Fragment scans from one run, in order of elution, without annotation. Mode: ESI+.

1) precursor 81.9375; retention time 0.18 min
peak 40.987 I=56, peak 53.039 I=50, peak 67.043 I=100, peak 80.048 I=27

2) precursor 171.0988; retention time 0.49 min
peak 52.947 I=38, peak 53.947 I=59, peak 68.935 I=100, peak 68.967 I=4, peak 70.957 I=20, peak 79.949 I=71, peak 94.975 I=90, peak 96.935 I=45, peak 97.938 I=61, peak 110.967 I=31, peak 122.965 I=33, peak 126.093 I=42

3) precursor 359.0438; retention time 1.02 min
peak 96.996 I=2, peak 98.915 I=4, peak 132.000 I=4, peak 146.015 I=3, peak 171.042 I=4, peak 177.086 I=9, peak 189.059 I=6, peak 199.988 I=19, peak 204.024 I=20, peak 207.092 I=3, peak 226.005 I=13, peak 227.007 I=3, peak 232.988 I=2, peak 244.012 I=1, peak 253.046 I=7, peak 255.030 I=11, peak 269.047 I=63, peak 271.058 I=4, peak 283.018 I=3, peak 301.033 I=23, peak 315.053 I=15, peak 359.041 I=100

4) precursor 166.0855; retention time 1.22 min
peak 43.029 I=2, peak 53.001 I=5, peak 58.065 I=20, peak 122.093 I=18, peak 166.084 I=100

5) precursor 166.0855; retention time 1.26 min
peak 58.066 I=15, peak 94.061 I=3, peak 122.093 I=12, peak 122.157 I=1, peak 138.090 I=1, peak 166.084 I=100

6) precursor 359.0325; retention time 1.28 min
peak 96.922 I=36, peak 114.892 I=14, peak 134.020 I=6, peak 135.002 I=50, peak 146.018 I=12, peak 160.034 I=8, peak 162.047 I=30, peak 174.981 I=8, peak 180.892 I=9, peak 189.057 I=13, peak 197.099 I=9, peak 199.990 I=49, peak 204.025 I=14, peak 211.986 I=5, peak 220.067 I=23, peak 226.008 I=5, peak 255.028 I=7, peak 269.048 I=100, peak 270.049 I=9, peak 297.041 I=6, peak 301.036 I=18, peak 315.054 I=18

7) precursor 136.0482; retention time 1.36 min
peak 51.009 I=15, peak 136.046 I=100

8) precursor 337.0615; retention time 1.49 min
peak 62.982 I=2, peak 72.082 I=2, peak 103.984 I=1, peak 132.003 I=10, peak 138.053 I=8, peak 146.019 I=4, peak 160.034 I=3, peak 175.045 I=3, peak 178.008 I=3, peak 203.076 I=23, peak 204.024 I=36, peak 204.078 I=1, peak 217.056 I=5, peak 221.053 I=1, peak 233.050 I=7, peak 235.066 I=1, peak 247.065 I=8, peak 261.045 I=2, peak 279.056 I=19, peak 280.058 I=1, peak 293.071 I=2, peak 337.061 I=100

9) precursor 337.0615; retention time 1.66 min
peak 62.982 I=1, peak 132.003 I=11, peak 138.052 I=9, peak 146.019 I=6, peak 160.034 I=3, peak 175.045 I=4, peak 178.008 I=4, peak 182.043 I=2, peak 189.060 I=2, peak 203.076 I=20, peak 204.024 I=33, peak 205.026 I=2, peak 217.056 I=7, peak 221.049 I=1, peak 233.052 I=7, peak 235.068 I=2, peak 247.065 I=7, peak 261.046 I=2, peak 279.056 I=24, peak 280.059 I=1, peak 293.070 I=2, peak 337.061 I=100

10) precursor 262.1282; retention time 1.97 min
peak 69.029 I=10, peak 72.077 I=87, peak 84.076 I=29, peak 85.024 I=18, peak 87.027 I=12, peak 97.023 I=17, peak 99.039 I=6, peak 102.086 I=13, peak 112.034 I=7, peak 114.086 I=13, peak 118.081 I=18, peak 126.086 I=6, peak 127.033 I=11, peak 130.081 I=23, peak 143.052 I=11, peak 150.085 I=7, peak 154.080 I=6, peak 161.063 I=12, peak 196.091 I=8, peak 198.106 I=44, peak 216.117 I=100, peak 244.111 I=38

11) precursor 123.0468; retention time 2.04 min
peak 41.034 I=2, peak 51.018 I=7, peak 53.033 I=6, peak 55.013 I=1, peak 65.033 I=1, peak 67.049 I=6, peak 77.033 I=100, peak 78.028 I=25, peak 80.044 I=70, peak 95.043 I=45, peak 96.039 I=4, peak 106.022 I=4, peak 123.048 I=36

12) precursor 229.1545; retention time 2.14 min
peak 58.062 I=19, peak 60.078 I=25, peak 68.046 I=3, peak 70.061 I=78, peak 96.076 I=1, peak 98.054 I=1, peak 114.051 I=9, peak 114.086 I=4, peak 116.066 I=3, peak 124.071 I=17, peak 126.087 I=5, peak 142.082 I=100, peak 170.077 I=3

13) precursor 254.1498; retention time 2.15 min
peak 43.015 I=24, peak 82.049 I=1, peak 83.057 I=6, peak 93.040 I=2, peak 95.056 I=16, peak 99.076 I=3, peak 110.067 I=85, peak 111.050 I=1, peak 112.083 I=8, peak 139.047 I=1, peak 156.072 I=17, peak 163.119 I=1, peak 180.120 I=5, peak 181.128 I=1, peak 190.128 I=5, peak 193.127 I=7, peak 208.139 I=100, peak 209.125 I=4, peak 210.155 I=4

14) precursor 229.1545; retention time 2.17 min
peak 58.063 I=17, peak 59.071 I=2, peak 60.079 I=31, peak 68.046 I=2, peak 70.062 I=80, peak 72.078 I=1, peak 96.078 I=1, peak 114.051 I=12, peak 114.087 I=4, peak 116.067 I=3, peak 124.072 I=14, peak 126.088 I=2, peak 142.083 I=100, peak 143.087 I=1, peak 158.077 I=1, peak 170.077 I=8

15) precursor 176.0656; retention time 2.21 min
peak 61.007 I=42, peak 64.934 I=11, peak 70.061 I=100, peak 118.080 I=31, peak 133.036 I=36

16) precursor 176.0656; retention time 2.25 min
peak 60.052 I=70, peak 71.066 I=100, peak 85.024 I=53, peak 110.066 I=93, peak 110.094 I=7, peak 131.104 I=60, peak 133.039 I=36

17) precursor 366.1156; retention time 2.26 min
peak 113.017 I=3, peak 143.027 I=19, peak 167.028 I=2, peak 168.059 I=2, peak 173.040 I=2, peak 176.060 I=3, peak 184.974 I=3, peak 192.035 I=2, peak 201.055 I=13, peak 202.064 I=9, peak 204.058 I=18, peak 216.057 I=2, peak 246.069 I=39, peak 250.079 I=2, peak 268.089 I=7, peak 276.076 I=3, peak 286.100 I=13, peak 304.111 I=6, peak 322.121 I=7, peak 330.090 I=7, peak 348.099 I=9, peak 366.111 I=100

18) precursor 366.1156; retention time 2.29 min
peak 83.007 I=1, peak 143.026 I=12, peak 168.059 I=2, peak 173.036 I=2, peak 176.061 I=3, peak 184.068 I=1, peak 184.974 I=4, peak 201.056 I=7, peak 202.063 I=5, peak 204.057 I=16, peak 214.984 I=1, peak 216.058 I=1, peak 246.069 I=37, peak 247.068 I=1, peak 268.090 I=6, peak 276.081 I=4, peak 286.099 I=12, peak 304.110 I=6, peak 322.122 I=6, peak 330.088 I=8, peak 348.101 I=8, peak 366.111 I=100

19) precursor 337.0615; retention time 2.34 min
peak 62.979 I=2, peak 72.078 I=3, peak 132.000 I=10, peak 138.049 I=6, peak 146.015 I=5, peak 170.045 I=2, peak 175.041 I=5, peak 178.002 I=3, peak 191.074 I=1, peak 203.073 I=19, peak 204.020 I=36, peak 217.050 I=4, peak 233.047 I=8, peak 235.060 I=3, peak 247.061 I=11, peak 261.039 I=5, peak 275.058 I=1, peak 279.051 I=23, peak 291.049 I=2, peak 293.062 I=2, peak 301.139 I=2, peak 337.057 I=100

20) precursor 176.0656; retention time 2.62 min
peak 43.054 I=34, peak 55.934 I=5, peak 61.058 I=12, peak 62.980 I=2, peak 66.028 I=17, peak 70.064 I=48, peak 71.069 I=45, peak 71.100 I=3, peak 74.003 I=1, peak 82.945 I=11, peak 86.004 I=3, peak 98.056 I=5, peak 132.011 I=21, peak 133.048 I=34, peak 133.083 I=2, peak 136.060 I=14, peak 159.078 I=8, peak 161.077 I=6, peak 176.065 I=100

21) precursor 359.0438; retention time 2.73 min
peak 80.948 I=3, peak 132.002 I=4, peak 138.052 I=6, peak 164.960 I=4, peak 176.067 I=4, peak 178.008 I=4, peak 199.989 I=12, peak 201.026 I=4, peak 202.030 I=4, peak 204.024 I=6, peak 217.056 I=5, peak 226.005 I=4, peak 241.046 I=3, peak 243.032 I=4, peak 244.083 I=3, peak 255.030 I=14, peak 269.046 I=72, peak 301.037 I=16, peak 313.036 I=4, peak 315.051 I=14, peak 323.122 I=3, peak 359.043 I=100

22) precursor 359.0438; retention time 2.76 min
peak 86.097 I=5, peak 149.018 I=6, peak 154.033 I=4, peak 171.993 I=5, peak 191.029 I=5, peak 199.989 I=14, peak 201.030 I=12, peak 203.999 I=4, peak 204.023 I=19, peak 238.013 I=4, peak 243.043 I=5, peak 255.031 I=7, peak 257.045 I=6, peak 269.048 I=72, peak 270.049 I=5, peak 271.061 I=7, peak 282.114 I=5, peak 299.011 I=4, peak 301.035 I=14, peak 315.051 I=23, peak 323.127 I=4, peak 359.043 I=100

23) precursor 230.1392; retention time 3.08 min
peak 42.034 I=23, peak 44.050 I=27, peak 45.034 I=16, peak 55.018 I=15, peak 57.034 I=13, peak 68.050 I=9, peak 69.034 I=10, peak 69.070 I=23, peak 70.065 I=17, peak 72.045 I=9, peak 73.028 I=9, peak 85.028 I=20, peak 86.096 I=62, peak 98.097 I=69, peak 100.112 I=10, peak 127.039 I=9, peak 128.107 I=46, peak 142.086 I=8, peak 143.089 I=11, peak 170.117 I=12, peak 212.128 I=21, peak 230.141 I=100

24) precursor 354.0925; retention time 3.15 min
peak 78.954 I=1, peak 147.977 I=1, peak 192.039 I=100, peak 202.061 I=2, peak 204.040 I=2, peak 221.017 I=2, peak 226.088 I=2, peak 228.089 I=1, peak 234.046 I=4, peak 244.063 I=1, peak 246.053 I=3, peak 264.060 I=12, peak 274.080 I=2, peak 296.029 I=1, peak 310.037 I=1, peak 311.017 I=1, peak 354.090 I=8

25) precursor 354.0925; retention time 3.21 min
peak 84.080 I=2, peak 104.107 I=1, peak 192.039 I=100, peak 193.043 I=1, peak 202.056 I=2, peak 204.036 I=1, peak 214.086 I=1, peak 219.001 I=1, peak 228.095 I=1, peak 234.049 I=5, peak 246.049 I=1, peak 264.060 I=13, peak 274.078 I=1, peak 278.112 I=1, peak 282.064 I=1, peak 295.063 I=1, peak 354.092 I=6

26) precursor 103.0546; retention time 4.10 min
peak 51.024 I=11, peak 77.039 I=100, peak 103.055 I=15

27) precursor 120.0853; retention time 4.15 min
peak 42.024 I=3, peak 51.013 I=1, peak 77.027 I=48, peak 80.037 I=1, peak 91.042 I=21, peak 93.057 I=12, peak 102.033 I=2, peak 103.042 I=100, peak 118.051 I=2

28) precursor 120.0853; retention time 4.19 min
peak 42.025 I=3, peak 51.013 I=1, peak 77.027 I=49, peak 91.042 I=22, peak 93.058 I=11, peak 102.034 I=2, peak 103.042 I=100, peak 118.052 I=2

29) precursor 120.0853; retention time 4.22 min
peak 42.024 I=3, peak 51.013 I=1, peak 77.027 I=48, peak 79.042 I=1, peak 80.037 I=1, peak 91.042 I=21, peak 93.057 I=11, peak 102.033 I=2, peak 103.042 I=100, peak 118.051 I=2

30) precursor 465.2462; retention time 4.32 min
peak 84.069 I=29, peak 120.067 I=100, peak 127.037 I=7, peak 129.088 I=48, peak 130.073 I=25, peak 144.063 I=13, peak 147.098 I=76, peak 172.056 I=68, peak 177.087 I=9, peak 210.034 I=9, peak 274.103 I=7, peak 291.130 I=8, peak 294.165 I=42, peak 301.121 I=6, peak 302.099 I=9, peak 319.125 I=58, peak 351.187 I=36, peak 430.194 I=17, peak 431.190 I=6, peak 447.224 I=7, peak 448.205 I=87, peak 449.209 I=13

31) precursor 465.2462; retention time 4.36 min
peak 84.069 I=29, peak 120.068 I=99, peak 127.035 I=5, peak 129.089 I=41, peak 130.073 I=23, peak 144.062 I=14, peak 147.099 I=74, peak 172.057 I=76, peak 210.035 I=9, peak 274.103 I=12, peak 276.155 I=7, peak 291.131 I=5, peak 294.166 I=44, peak 301.114 I=5, peak 302.100 I=7, peak 319.125 I=71, peak 351.189 I=38, peak 430.196 I=16, peak 431.187 I=6, peak 447.222 I=9, peak 448.206 I=100, peak 449.209 I=11

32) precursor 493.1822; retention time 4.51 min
peak 120.075 I=32, peak 121.079 I=2, peak 149.054 I=2, peak 152.064 I=11, peak 166.080 I=100, peak 167.083 I=4

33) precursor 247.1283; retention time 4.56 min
peak 55.052 I=2, peak 56.048 I=2, peak 69.067 I=2, peak 70.026 I=2, peak 72.078 I=100, peak 84.042 I=39, peak 86.057 I=1, peak 86.094 I=9, peak 88.036 I=5, peak 102.051 I=3, peak 118.082 I=17, peak 128.868 I=1, peak 130.046 I=8, peak 132.099 I=2, peak 141.098 I=4, peak 156.098 I=7, peak 157.013 I=1, peak 166.079 I=1, peak 170.053 I=1, peak 172.857 I=2, peak 184.092 I=19, peak 230.098 I=1

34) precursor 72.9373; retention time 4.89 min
peak 41.040 I=8, peak 43.000 I=2, peak 43.019 I=2, peak 44.978 I=3, peak 45.017 I=4, peak 45.031 I=1, peak 54.042 I=2, peak 55.018 I=3, peak 55.054 I=13, peak 55.935 I=65, peak 56.049 I=5, peak 57.057 I=9, peak 58.040 I=1, peak 58.060 I=5, peak 72.937 I=100

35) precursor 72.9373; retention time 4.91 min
peak 40.987 I=2, peak 42.034 I=4, peak 43.019 I=5, peak 43.983 I=1, peak 44.997 I=1, peak 45.034 I=3, peak 52.031 I=1, peak 53.039 I=3, peak 55.018 I=3, peak 55.053 I=3, peak 55.935 I=70, peak 56.050 I=2, peak 56.965 I=5, peak 57.058 I=11, peak 58.041 I=4, peak 58.062 I=1, peak 72.937 I=100

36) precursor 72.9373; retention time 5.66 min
peak 42.035 I=9, peak 43.038 I=2, peak 44.013 I=1, peak 44.992 I=11, peak 45.034 I=7, peak 54.043 I=3, peak 55.054 I=6, peak 55.935 I=75, peak 56.057 I=2, peak 56.965 I=2, peak 57.058 I=13, peak 58.061 I=2, peak 72.938 I=100

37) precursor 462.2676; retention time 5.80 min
peak 71.014 I=16, peak 71.069 I=16, peak 86.095 I=20, peak 114.009 I=11, peak 121.052 I=13, peak 160.059 I=17, peak 175.115 I=9, peak 187.143 I=20, peak 199.108 I=18, peak 201.122 I=14, peak 205.003 I=11, peak 205.991 I=15, peak 286.114 I=18, peak 287.050 I=12, peak 310.923 I=14, peak 323.059 I=11, peak 339.036 I=10, peak 400.090 I=16, peak 402.124 I=11, peak 436.227 I=18, peak 439.705 I=13, peak 462.265 I=100

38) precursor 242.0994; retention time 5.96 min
peak 42.036 I=5, peak 70.064 I=4, peak 112.036 I=17, peak 112.060 I=8, peak 136.968 I=4, peak 138.055 I=11, peak 138.983 I=8, peak 152.067 I=8, peak 153.052 I=13, peak 153.979 I=5, peak 155.024 I=4, peak 156.995 I=15, peak 157.042 I=4, peak 172.987 I=5, peak 180.009 I=8, peak 180.984 I=4, peak 196.026 I=8, peak 196.095 I=7, peak 196.144 I=7, peak 200.975 I=4, peak 224.087 I=32, peak 242.101 I=100

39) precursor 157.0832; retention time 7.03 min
peak 43.012 I=17, peak 51.940 I=19, peak 52.948 I=52, peak 55.934 I=28, peak 55.958 I=69, peak 56.966 I=91, peak 68.941 I=17, peak 70.958 I=38, peak 71.928 I=18, peak 72.937 I=49, peak 72.958 I=44, peak 72.987 I=99, peak 81.035 I=19, peak 83.929 I=29, peak 83.942 I=19, peak 86.094 I=19, peak 87.002 I=81, peak 96.937 I=100, peak 100.969 I=56, peak 111.040 I=18, peak 130.068 I=26, peak 141.022 I=39

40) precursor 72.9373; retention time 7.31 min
peak 41.039 I=1, peak 41.302 I=1, peak 42.035 I=1, peak 44.996 I=3, peak 45.034 I=11, peak 55.935 I=85, peak 55.956 I=7, peak 56.057 I=5, peak 56.966 I=4, peak 57.058 I=2, peak 72.937 I=100

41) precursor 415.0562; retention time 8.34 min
peak 110.072 I=1, peak 163.061 I=9, peak 177.969 I=1, peak 234.990 I=2, peak 301.012 I=2, peak 314.045 I=1, peak 344.053 I=1, peak 358.033 I=11, peak 359.030 I=1, peak 369.047 I=2, peak 371.065 I=23, peak 372.068 I=2, peak 415.055 I=100

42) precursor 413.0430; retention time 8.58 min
peak 105.033 I=5, peak 118.065 I=19, peak 119.069 I=1, peak 130.066 I=1, peak 132.973 I=1, peak 189.994 I=14, peak 237.004 I=1, peak 251.996 I=2, peak 268.040 I=19, peak 269.046 I=1, peak 312.030 I=1, peak 313.034 I=1, peak 323.047 I=5, peak 325.062 I=100, peak 326.066 I=8, peak 356.020 I=1, peak 370.058 I=8

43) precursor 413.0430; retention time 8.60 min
peak 77.038 I=2, peak 105.034 I=7, peak 118.065 I=31, peak 119.068 I=1, peak 130.065 I=2, peak 161.998 I=2, peak 189.994 I=17, peak 208.001 I=1, peak 251.994 I=3, peak 268.041 I=21, peak 269.040 I=2, peak 312.028 I=2, peak 313.037 I=2, peak 323.047 I=5, peak 325.062 I=100, peak 326.066 I=11, peak 356.017 I=1, peak 370.058 I=9

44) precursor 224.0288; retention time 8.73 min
peak 46.987 I=20, peak 55.934 I=13, peak 72.937 I=10, peak 84.079 I=6, peak 84.937 I=13, peak 96.079 I=23, peak 104.047 I=8, peak 105.034 I=67, peak 108.083 I=9, peak 108.921 I=11, peak 109.062 I=7, peak 111.092 I=8, peak 120.971 I=8, peak 125.018 I=7, peak 148.969 I=100, peak 164.097 I=18, peak 180.040 I=92, peak 191.976 I=26, peak 196.080 I=18, peak 204.975 I=13, peak 206.115 I=15, peak 224.028 I=29

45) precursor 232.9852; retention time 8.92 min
peak 67.935 I=8, peak 79.053 I=7, peak 98.010 I=7, peak 103.006 I=5, peak 105.035 I=16, peak 110.953 I=7, peak 114.001 I=15, peak 125.934 I=19, peak 151.865 I=5, peak 153.028 I=78, peak 154.000 I=24, peak 154.899 I=4, peak 161.057 I=6, peak 161.996 I=5, peak 167.007 I=9, peak 168.868 I=6, peak 169.023 I=100, peak 169.136 I=5, peak 170.020 I=4, peak 184.940 I=11, peak 185.016 I=5, peak 200.965 I=13

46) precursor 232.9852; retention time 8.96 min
peak 57.026 I=4, peak 69.069 I=9, peak 71.047 I=4, peak 84.077 I=6, peak 111.985 I=9, peak 125.934 I=24, peak 131.002 I=13, peak 150.083 I=8, peak 151.013 I=8, peak 153.028 I=100, peak 154.000 I=16, peak 159.118 I=8, peak 167.972 I=3, peak 168.865 I=3, peak 169.023 I=82, peak 169.096 I=13, peak 184.856 I=6, peak 185.016 I=10, peak 188.102 I=4, peak 202.087 I=6, peak 205.126 I=9, peak 215.156 I=3

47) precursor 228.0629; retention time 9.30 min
peak 56.964 I=10, peak 81.067 I=8, peak 126.071 I=10, peak 136.110 I=7, peak 142.011 I=8, peak 147.012 I=16, peak 147.024 I=12, peak 147.064 I=8, peak 147.981 I=11, peak 148.015 I=18, peak 148.988 I=27, peak 149.015 I=11, peak 150.052 I=9, peak 154.984 I=9, peak 163.002 I=16, peak 164.008 I=19, peak 164.991 I=9, peak 167.859 I=10, peak 170.020 I=100, peak 182.096 I=9, peak 183.030 I=9, peak 228.060 I=14

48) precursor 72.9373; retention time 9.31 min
peak 42.034 I=2, peak 43.020 I=3, peak 43.037 I=3, peak 44.980 I=13, peak 45.034 I=8, peak 46.995 I=2, peak 55.055 I=7, peak 55.935 I=60, peak 56.056 I=2, peak 57.059 I=3, peak 57.988 I=2, peak 58.061 I=2, peak 72.937 I=100

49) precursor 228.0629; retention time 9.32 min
peak 57.068 I=8, peak 70.064 I=10, peak 81.045 I=23, peak 82.980 I=4, peak 83.049 I=8, peak 91.052 I=10, peak 96.082 I=11, peak 113.963 I=19, peak 122.059 I=34, peak 135.067 I=14, peak 147.984 I=54, peak 148.012 I=46, peak 148.985 I=17, peak 163.008 I=6, peak 164.009 I=63, peak 164.876 I=16, peak 165.011 I=18, peak 170.021 I=100, peak 170.172 I=4, peak 172.107 I=8, peak 219.968 I=4, peak 228.060 I=35

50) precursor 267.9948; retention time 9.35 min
peak 81.032 I=1, peak 95.059 I=2, peak 138.947 I=1, peak 147.012 I=31, peak 147.982 I=14, peak 155.117 I=1, peak 163.006 I=100, peak 164.009 I=2, peak 203.988 I=1, peak 226.966 I=7, peak 235.989 I=1

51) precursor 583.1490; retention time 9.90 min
peak 233.033 I=10, peak 273.031 I=4, peak 274.042 I=2, peak 275.046 I=100, peak 276.050 I=7, peak 301.028 I=12, peak 319.037 I=20, peak 319.117 I=3, peak 334.083 I=3, peak 343.074 I=14, peak 360.100 I=18, peak 393.089 I=15, peak 411.093 I=4, peak 419.093 I=2, peak 442.237 I=3, peak 478.137 I=12, peak 495.166 I=20, peak 496.173 I=3, peak 521.147 I=5, peak 539.154 I=17, peak 565.133 I=6, peak 583.148 I=25

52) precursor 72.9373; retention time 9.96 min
peak 41.040 I=2, peak 42.034 I=2, peak 43.018 I=4, peak 44.991 I=2, peak 45.034 I=10, peak 45.053 I=2, peak 55.053 I=2, peak 55.935 I=66, peak 56.050 I=1, peak 56.059 I=4, peak 56.944 I=1, peak 56.964 I=1, peak 57.058 I=3, peak 58.042 I=1, peak 58.060 I=2, peak 72.937 I=100

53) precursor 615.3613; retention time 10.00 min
peak 83.021 I=9, peak 110.073 I=27, peak 201.126 I=6, peak 225.094 I=8, peak 295.073 I=6, peak 322.190 I=12, peak 324.006 I=6, peak 367.089 I=8, peak 426.204 I=5, peak 431.240 I=21, peak 456.729 I=8, peak 464.008 I=7, peak 470.259 I=6, peak 512.251 I=7, peak 532.741 I=9, peak 568.188 I=10, peak 569.042 I=7, peak 570.862 I=11, peak 572.765 I=17, peak 589.258 I=18, peak 598.294 I=7, peak 615.361 I=100

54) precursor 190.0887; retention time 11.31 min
peak 44.067 I=25, peak 44.997 I=8, peak 59.013 I=100, peak 67.074 I=23, peak 68.067 I=10, peak 69.089 I=23, peak 70.087 I=22, peak 71.949 I=13, peak 76.043 I=12, peak 85.031 I=21, peak 86.116 I=45, peak 87.011 I=27, peak 89.961 I=7, peak 91.077 I=14, peak 98.974 I=9, peak 101.064 I=35, peak 102.041 I=8, peak 105.022 I=14, peak 119.054 I=9, peak 125.095 I=9, peak 144.073 I=14, peak 146.082 I=16

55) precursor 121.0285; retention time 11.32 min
peak 52.036 I=1, peak 65.058 I=100, peak 67.049 I=6, peak 93.055 I=20, peak 94.061 I=16

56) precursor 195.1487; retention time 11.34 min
peak 51.956 I=2, peak 56.983 I=3, peak 65.056 I=6, peak 67.074 I=2, peak 70.084 I=1, peak 82.035 I=3, peak 82.084 I=1, peak 84.101 I=100, peak 92.958 I=2, peak 105.024 I=1, peak 107.071 I=2, peak 108.100 I=1, peak 109.125 I=2, peak 112.988 I=2, peak 120.974 I=2, peak 121.048 I=6, peak 135.064 I=1, peak 136.119 I=1, peak 149.091 I=2, peak 150.005 I=1, peak 167.176 I=11

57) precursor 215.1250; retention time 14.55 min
peak 44.050 I=8, peak 56.050 I=4, peak 57.071 I=2, peak 72.042 I=6, peak 82.980 I=24, peak 84.959 I=5, peak 91.051 I=8, peak 92.962 I=5, peak 96.919 I=9, peak 102.021 I=7, peak 116.050 I=19, peak 120.993 I=7, peak 128.895 I=6, peak 131.015 I=30, peak 142.920 I=6, peak 147.987 I=4, peak 154.061 I=4, peak 155.854 I=5, peak 161.867 I=2, peak 162.052 I=6, peak 169.069 I=2, peak 215.125 I=100

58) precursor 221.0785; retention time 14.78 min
peak 58.066 I=15, peak 112.989 I=17, peak 117.058 I=26, peak 120.082 I=12, peak 121.046 I=21, peak 121.064 I=49, peak 123.958 I=12, peak 129.906 I=18, peak 130.989 I=24, peak 143.073 I=36, peak 144.916 I=20, peak 147.047 I=15, peak 148.958 I=21, peak 150.089 I=19, peak 160.968 I=22, peak 162.968 I=18, peak 178.042 I=11, peak 180.019 I=100, peak 188.941 I=12, peak 202.081 I=24, peak 205.952 I=14, peak 221.077 I=35

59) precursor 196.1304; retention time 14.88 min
peak 55.934 I=24, peak 57.934 I=16, peak 68.941 I=6, peak 72.937 I=11, peak 78.982 I=7, peak 81.032 I=25, peak 84.042 I=9, peak 97.029 I=16, peak 108.082 I=18, peak 122.055 I=20, peak 123.054 I=13, peak 124.959 I=9, peak 126.040 I=11, peak 135.985 I=7, peak 136.048 I=7, peak 138.089 I=6, peak 145.908 I=17, peak 149.902 I=6, peak 150.962 I=10, peak 154.087 I=5, peak 164.961 I=10, peak 196.131 I=100

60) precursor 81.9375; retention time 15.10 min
peak 54.032 I=30, peak 55.040 I=12, peak 65.040 I=79, peak 65.062 I=8, peak 67.041 I=100, peak 79.052 I=38

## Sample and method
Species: Homo sapiens
Acquired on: 6545 Q-TOF LC/MS
Study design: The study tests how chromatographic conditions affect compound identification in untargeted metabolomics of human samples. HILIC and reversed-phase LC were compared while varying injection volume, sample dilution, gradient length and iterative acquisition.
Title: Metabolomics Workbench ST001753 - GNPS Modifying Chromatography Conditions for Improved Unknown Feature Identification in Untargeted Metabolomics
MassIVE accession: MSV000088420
